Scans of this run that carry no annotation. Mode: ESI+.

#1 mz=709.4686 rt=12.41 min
mz	rel. int.
164.0116	1377
169.0005	1353
255.0565	1594
264.2622	1594
301.2005	1522
312.0500	1570
314.9678	1328
392.9295	1570
440.7643	1932
500.9986	1836
641.4837	10000
641.5436	1715
642.4850	4685
642.5985	1522
643.4822	1691
651.3778	1401
706.4383	2849
707.4541	2150

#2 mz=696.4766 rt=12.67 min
mz	rel. int.
99.0859	1473
101.0686	1250
164.9196	1176
176.0628	1138
218.1540	1306
286.0514	1119
290.0019	1082
360.7471	1100
560.4984	10000
560.5692	1231
561.5060	2332
562.5094	1437
641.4871	1716
693.4750	1063
693.5184	1213
693.5777	1082
694.5202	1250
694.6270	2705

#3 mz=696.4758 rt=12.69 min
mz	rel. int.
158.0789	1125
158.9614	1198
180.0878	1107
226.9470	1742
239.9784	1271
371.1665	1143
421.9036	1252
476.8705	1071
548.5146	1198
560.5035	10000
560.5812	1416
561.5017	6826
562.5064	3738
641.4853	4102
652.5994	1107
693.3947	1107
693.5129	1578
694.6333	2087

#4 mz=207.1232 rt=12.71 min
mz	rel. int.
80.0457	1326
83.0561	1550
95.0557	1124
96.0759	1146
106.0633	1259
107.0669	1371
109.0411	1371
137.0711	1461
146.0986	1101
147.0950	1213
148.0824	1259
149.0714	1213
150.0651	10000
150.0908	1730
151.0682	1213
160.0877	1169
171.0623	1326
180.1284	1213

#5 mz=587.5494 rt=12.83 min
mz	rel. int.
135.0051	602
148.0076	768
158.9602	1037
176.0621	1024
190.0417	833
233.0212	679
242.2971	615
300.2780	640
344.2969	627
357.1323	743
378.2125	717
381.9057	896
515.4711	934
544.5144	666
584.5651	807
584.6170	973
585.6180	858
587.5499	10000

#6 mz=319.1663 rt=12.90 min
mz	rel. int.
92.0537	1111
112.9602	1216
162.0976	1467
191.1550	1467
197.0874	1257
213.0310	1153
213.1134	2222
236.1041	1174
237.1081	1908
237.1468	1237
238.1138	1216
239.9099	1257
261.1465	1090
262.1272	1090
278.1477	1970
306.1610	1237
317.1447	1342
319.1639	10000

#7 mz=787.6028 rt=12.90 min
mz	rel. int.
86.0976	812
100.1212	854
115.0701	771
124.0832	854
152.9225	881
184.0714	10000
185.0710	1598
185.9903	799
190.9187	771
254.8723	771
340.3231	909
446.8110	909
453.1234	937
563.3562	978
641.4888	2107
642.4810	881
718.6016	785
719.5984	840

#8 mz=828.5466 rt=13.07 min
mz	rel. int.
99.1018	698
120.0774	769
124.0855	972
148.0862	1144
160.9461	729
162.1019	1620
163.0978	1508
164.1066	739
165.1121	7358
165.9915	739
166.0962	10000
167.0971	1366
168.1165	1335
184.0707	1680
303.9711	688
649.5107	709
685.5131	688
766.4822	709

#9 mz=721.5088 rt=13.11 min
mz	rel. int.
87.0396	785
120.9659	898
158.9687	1025
184.0732	1292
312.0421	810
384.8563	911
517.5269	785
551.3273	823
552.3401	848
578.5173	823
580.5333	836
601.4886	937
605.5439	1228
607.3921	1405
609.4811	785
663.4549	823
685.4356	10000
721.5065	1417

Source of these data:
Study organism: Homo sapiens
MS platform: maXis
Preparation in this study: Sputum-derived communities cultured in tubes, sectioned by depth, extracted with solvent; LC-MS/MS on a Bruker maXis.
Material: sputum culture section
Treatment: untreated
Dataset: 3D WinCF Tubes
Keywords: cystic fibrosis
